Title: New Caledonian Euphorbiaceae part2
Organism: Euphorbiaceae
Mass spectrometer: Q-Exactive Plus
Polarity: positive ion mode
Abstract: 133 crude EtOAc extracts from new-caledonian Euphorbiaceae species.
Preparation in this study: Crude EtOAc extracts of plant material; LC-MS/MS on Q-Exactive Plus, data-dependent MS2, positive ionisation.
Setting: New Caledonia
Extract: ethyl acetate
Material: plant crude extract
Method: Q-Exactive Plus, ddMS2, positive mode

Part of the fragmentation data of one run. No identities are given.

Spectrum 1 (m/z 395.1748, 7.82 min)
{98.097   100, 311.117   53, 182.154   16, 312.119   5, 189.005   4}

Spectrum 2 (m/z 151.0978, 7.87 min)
{151.098   100, 111.079   72, 110.072   46, 68.050   19, 124.087   16, 109.076   14, 134.071   11, 69.045   10, 83.061   8, 84.056   6, 82.065   6, 95.086   5, 68.943   4, 97.076   4}

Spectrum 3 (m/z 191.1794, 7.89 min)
{191.179   100, 121.101   60, 95.086   57, 135.117   52, 107.086   33, 109.101   29, 69.070   20, 93.070   16, 149.132   14, 83.086   13, 81.070   9, 149.082   9, 97.101   8, 123.117   7}

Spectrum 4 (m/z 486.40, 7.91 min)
{486.400   100, 467.385   5, 468.390   3}

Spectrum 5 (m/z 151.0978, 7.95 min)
{151.098   100, 111.079   73, 110.072   45, 68.050   16, 124.087   15, 109.076   15, 83.061   9, 134.071   9, 69.045   8, 82.066   5, 84.056   5, 95.061   4, 122.071   4, 70.066   4}

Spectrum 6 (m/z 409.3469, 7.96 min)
{95.086   100, 109.101   65, 121.101   57, 189.164   54, 107.086   48, 85.065   44, 81.070   40, 133.101   36, 135.117   36, 147.117   35, 161.132   34, 203.179   33, 149.132   28, 123.117   28}

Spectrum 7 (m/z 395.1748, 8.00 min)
{98.097   100, 311.117   51, 182.154   16, 63.913   5, 312.120   5}

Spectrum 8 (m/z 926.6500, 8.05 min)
{925.644   100, 926.648   99}

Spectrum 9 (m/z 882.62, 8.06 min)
{881.617   100, 882.620   98}

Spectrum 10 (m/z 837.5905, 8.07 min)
{837.590   100}

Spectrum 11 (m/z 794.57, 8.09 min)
{794.569   100, 96.767   2}

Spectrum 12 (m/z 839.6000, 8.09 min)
{838.596   100, 839.598   62}

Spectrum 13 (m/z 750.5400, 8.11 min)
{749.539   100, 750.542   74}

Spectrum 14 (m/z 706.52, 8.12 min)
{706.516   100, 705.512   99}

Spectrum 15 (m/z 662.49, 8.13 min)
{661.487   100, 662.490   90}

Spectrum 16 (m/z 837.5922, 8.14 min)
{837.591   100}

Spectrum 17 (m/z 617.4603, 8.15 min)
{617.460   100}

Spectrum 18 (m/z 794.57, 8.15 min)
{794.567   100, 63.867   8, 63.871   2}

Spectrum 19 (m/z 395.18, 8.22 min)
{98.097   100, 311.117   48, 182.154   16, 69.071   10, 312.119   4}

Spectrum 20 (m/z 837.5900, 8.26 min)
{837.586   100, 552.308   1}

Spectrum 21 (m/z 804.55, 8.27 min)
{413.266   100, 301.141   76, 414.270   42, 189.016   34, 171.005   21, 302.144   20}

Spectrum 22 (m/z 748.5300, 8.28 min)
{748.526   100, 351.214   4, 463.252   4, 464.254   1, 352.219   1}

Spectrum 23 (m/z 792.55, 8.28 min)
{792.552   100, 507.278   4, 508.280   2, 101.071   1, 89.060   1}

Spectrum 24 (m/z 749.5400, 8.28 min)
{749.533   100, 464.255   1, 351.214   1, 463.251   1, 352.218   1}

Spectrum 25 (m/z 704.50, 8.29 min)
{704.500   100, 419.225   4, 420.230   1}

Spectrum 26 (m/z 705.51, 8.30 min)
{705.507   100, 420.229   2, 419.225   1}

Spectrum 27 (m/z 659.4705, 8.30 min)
{659.470   100, 375.198   3, 376.204   1}

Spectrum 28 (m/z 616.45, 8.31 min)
{616.447   100, 331.173   3, 332.176   1}

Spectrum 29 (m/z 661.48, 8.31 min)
{661.482   100, 375.198   2, 376.202   2}

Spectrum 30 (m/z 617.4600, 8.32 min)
{617.454   100, 331.172   2, 332.178   1}

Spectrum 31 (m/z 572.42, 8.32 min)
{572.421   100, 287.147   3, 63.919   1, 63.923   1}

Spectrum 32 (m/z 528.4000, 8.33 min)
{528.396   100, 243.121   3, 63.997   2}

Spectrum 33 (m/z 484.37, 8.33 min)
{484.369   100, 63.929   2, 199.094   2}

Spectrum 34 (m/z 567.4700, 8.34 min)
{311.294   100, 312.298   42, 89.060   13}

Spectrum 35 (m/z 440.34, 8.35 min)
{440.343   100, 64.004   10, 95.086   2, 89.060   2}

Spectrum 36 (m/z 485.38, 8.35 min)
{485.378   100, 64.079   3, 89.060   1}

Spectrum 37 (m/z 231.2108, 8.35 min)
{231.211   100, 161.133   40, 175.148   40, 149.133   33, 135.117   28, 109.102   25, 121.101   24, 95.086   22, 123.117   19, 147.117   17, 107.086   16, 69.071   14, 119.086   12, 81.070   12}

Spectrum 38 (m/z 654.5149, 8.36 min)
{311.294   100, 89.060   12, 312.298   11, 133.086   4}

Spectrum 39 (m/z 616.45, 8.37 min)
{616.448   100, 331.172   3, 89.060   2}

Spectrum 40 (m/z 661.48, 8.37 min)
{661.485   100, 96.767   1}

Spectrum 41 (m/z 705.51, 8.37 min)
{705.511   100, 704.500   22}

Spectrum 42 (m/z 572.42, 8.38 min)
{572.421   100, 287.146   3, 89.060   1, 288.150   1}

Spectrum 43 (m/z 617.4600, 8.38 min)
{617.458   100, 616.447   46}

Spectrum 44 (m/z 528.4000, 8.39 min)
{528.395   100, 243.119   3, 89.060   2}

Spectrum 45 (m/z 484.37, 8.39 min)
{484.369   100, 63.922   4, 199.094   2, 89.060   2, 63.926   1}

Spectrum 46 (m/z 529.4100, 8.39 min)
{529.406   100, 528.395   33}

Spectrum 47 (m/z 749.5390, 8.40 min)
{749.534   100, 351.214   2, 58.066   1, 352.218   1, 59.061   1}

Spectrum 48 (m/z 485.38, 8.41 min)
{485.381   100, 63.871   3, 63.867   2, 89.060   1}

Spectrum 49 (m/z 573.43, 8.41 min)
{573.432   100, 63.873   5}

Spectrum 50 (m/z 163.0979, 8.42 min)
{122.071   100, 163.098   99, 54.035   94, 81.045   75, 136.087   40, 113.964   13, 95.061   13, 121.064   9, 123.080   7, 121.076   6, 140.082   5, 120.056   5, 82.053   5, 146.071   5}

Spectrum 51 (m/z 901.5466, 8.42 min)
{545.218   100, 573.213   37, 499.212   24, 546.221   23, 529.224   22, 501.231   17, 527.208   16, 605.240   8, 574.216   7, 555.202   7, 517.223   7, 530.228   5, 500.223   5, 486.204   4}

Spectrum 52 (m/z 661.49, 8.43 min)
{661.485   100, 660.474   26}

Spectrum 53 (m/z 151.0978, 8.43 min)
{151.098   100, 111.079   71, 110.072   54, 109.076   18, 68.050   18, 124.087   17, 69.045   16, 134.071   13, 83.061   10, 122.071   6, 82.066   6, 84.056   6, 97.076   5, 67.030   5}

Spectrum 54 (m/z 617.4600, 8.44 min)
{617.459   100, 177.055   5, 145.029   1, 95.086   1}

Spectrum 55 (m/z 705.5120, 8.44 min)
{705.511   100, 89.060   1}

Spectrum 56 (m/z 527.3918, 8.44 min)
{527.392   100, 243.120   2, 89.060   1}

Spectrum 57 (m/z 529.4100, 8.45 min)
{529.407   100, 528.395   24}

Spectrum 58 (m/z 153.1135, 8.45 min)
{153.113   100, 112.087   66, 136.087   32, 111.092   28, 110.072   25, 95.061   19, 70.066   18, 85.077   15, 111.080   14, 109.076   8, 68.050   8, 71.061   7, 97.076   6, 69.045   6}

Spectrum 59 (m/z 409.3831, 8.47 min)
{163.148   100, 149.132   53, 95.086   37, 109.101   35, 81.070   28, 123.117   25, 217.195   20, 107.086   19, 121.101   18, 177.164   17, 191.179   17, 135.117   16, 231.211   10, 97.102   10}

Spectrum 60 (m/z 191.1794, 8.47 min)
{191.179   100, 135.117   89, 95.086   62, 121.101   61, 109.101   57, 149.132   43, 107.086   33, 69.070   22, 149.082   19, 93.070   17, 83.086   16, 81.070   10, 97.102   10, 123.117   6}

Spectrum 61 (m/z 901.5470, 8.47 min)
{545.218   100, 573.213   33, 499.213   23, 546.221   23, 529.223   21, 501.230   17, 527.208   15, 574.216   8, 605.239   8, 517.223   7, 555.202   7, 500.223   5, 530.227   5}

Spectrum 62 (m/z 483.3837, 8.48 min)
{315.229   100, 316.233   15, 465.372   4}

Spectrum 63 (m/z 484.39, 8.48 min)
{315.229   100, 316.233   31, 64.080   5}

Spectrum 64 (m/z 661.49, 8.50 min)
{661.485   100, 89.060   2, 66.108   1}

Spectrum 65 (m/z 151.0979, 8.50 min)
{151.098   100, 111.080   68, 110.072   51, 109.076   19, 124.087   16, 68.050   15, 69.045   13, 134.071   13, 83.061   10, 122.072   7, 84.056   7, 97.077   6, 82.066   6, 67.030   4}

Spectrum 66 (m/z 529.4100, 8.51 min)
{529.407   100, 89.060   1}

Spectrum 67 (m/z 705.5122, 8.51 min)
{705.511   100, 89.060   2, 95.086   1, 57.070   1}

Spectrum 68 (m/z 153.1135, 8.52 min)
{153.113   100, 112.087   69, 136.087   37, 111.092   30, 110.072   23, 95.061   20, 70.066   18, 85.077   16, 111.080   14, 109.076   9, 68.050   9, 97.076   8, 71.061   8, 59.061   6}

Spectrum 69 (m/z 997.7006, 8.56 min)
{997.701   100}

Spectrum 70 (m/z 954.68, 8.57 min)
{954.678   100, 953.675   96}

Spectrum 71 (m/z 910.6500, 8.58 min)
{910.652   100, 909.649   85}

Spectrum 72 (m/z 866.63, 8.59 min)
{866.626   100, 865.622   93}

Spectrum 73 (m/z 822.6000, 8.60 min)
{822.600   100, 821.596   91}

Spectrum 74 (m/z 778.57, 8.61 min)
{777.570   100, 778.573   93}

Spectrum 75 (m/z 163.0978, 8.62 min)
{163.098   100, 122.072   91, 54.035   71, 81.045   62, 136.087   42, 95.061   12, 121.076   8, 121.064   8, 123.081   7, 113.964   5, 140.082   5, 146.072   5, 97.077   4, 82.053   4}

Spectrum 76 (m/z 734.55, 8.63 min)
{733.543   100, 734.546   82}

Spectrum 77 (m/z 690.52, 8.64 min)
{689.517   100, 690.520   79}

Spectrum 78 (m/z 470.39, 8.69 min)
{469.387   100, 470.390   84}

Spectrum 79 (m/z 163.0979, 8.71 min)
{163.098   100, 122.072   92, 54.035   83, 81.045   73, 136.087   44, 95.061   14, 123.080   9, 113.964   9, 121.076   9, 121.064   8, 82.053   5, 97.077   5, 146.071   5, 140.082   4}

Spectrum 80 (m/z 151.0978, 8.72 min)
{151.098   100, 111.079   70, 110.072   51, 109.076   19, 124.087   16, 68.050   13, 134.071   13, 69.045   12, 83.061   10, 122.071   7, 84.056   6, 97.076   6, 67.030   5, 82.066   5}

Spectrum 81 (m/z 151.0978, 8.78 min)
{151.098   100, 111.079   69, 110.072   52, 109.076   19, 124.087   19, 68.050   15, 69.045   14, 134.071   12, 83.061   12, 84.056   8, 67.030   8, 110.083   7, 122.071   6, 135.092   6}

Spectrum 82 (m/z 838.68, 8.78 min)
{838.690   100, 553.405   3, 554.412   2, 165.092   1}

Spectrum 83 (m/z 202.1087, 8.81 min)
{161.082   100, 202.109   20, 120.056   15, 179.093   7, 162.089   6, 134.071   6, 121.064   5, 93.045   5, 79.029   5, 175.098   4}

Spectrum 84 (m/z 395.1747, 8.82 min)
{98.097   100, 311.117   48, 182.154   14, 99.100   4, 312.119   4}

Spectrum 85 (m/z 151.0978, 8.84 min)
{151.098   100, 111.079   71, 110.072   50, 124.087   19, 109.076   18, 68.050   14, 134.071   13, 69.045   13, 83.061   11, 84.056   7, 110.083   6, 67.030   6, 82.066   6, 95.061   5}

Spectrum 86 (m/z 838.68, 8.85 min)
{838.687   100, 553.408   4, 63.942   3, 554.410   2, 725.572   1, 165.092   1}

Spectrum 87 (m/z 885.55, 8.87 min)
{547.234   100, 548.237   23, 607.255   19, 475.211   5, 608.257   4, 519.240   4}

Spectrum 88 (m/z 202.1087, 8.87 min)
{161.082   100, 202.109   22, 120.056   18, 162.088   7, 93.045   7, 134.071   6, 179.093   6, 79.030   6, 175.098   5, 121.064   5}

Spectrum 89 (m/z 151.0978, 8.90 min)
{151.098   100, 111.079   68, 110.072   50, 124.087   17, 109.076   17, 68.050   14, 69.045   13, 134.071   12, 83.061   10, 67.030   8, 110.083   7, 84.056   6, 82.066   5, 97.076   5}

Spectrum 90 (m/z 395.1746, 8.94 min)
{98.097   100, 311.117   51, 182.154   16}

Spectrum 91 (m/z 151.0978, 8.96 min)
{151.098   100, 111.079   69, 110.072   51, 109.076   17, 124.087   17, 68.050   12, 134.071   12, 69.045   11, 83.061   10, 84.056   7, 135.092   6, 67.030   6, 95.061   5, 82.066   5}
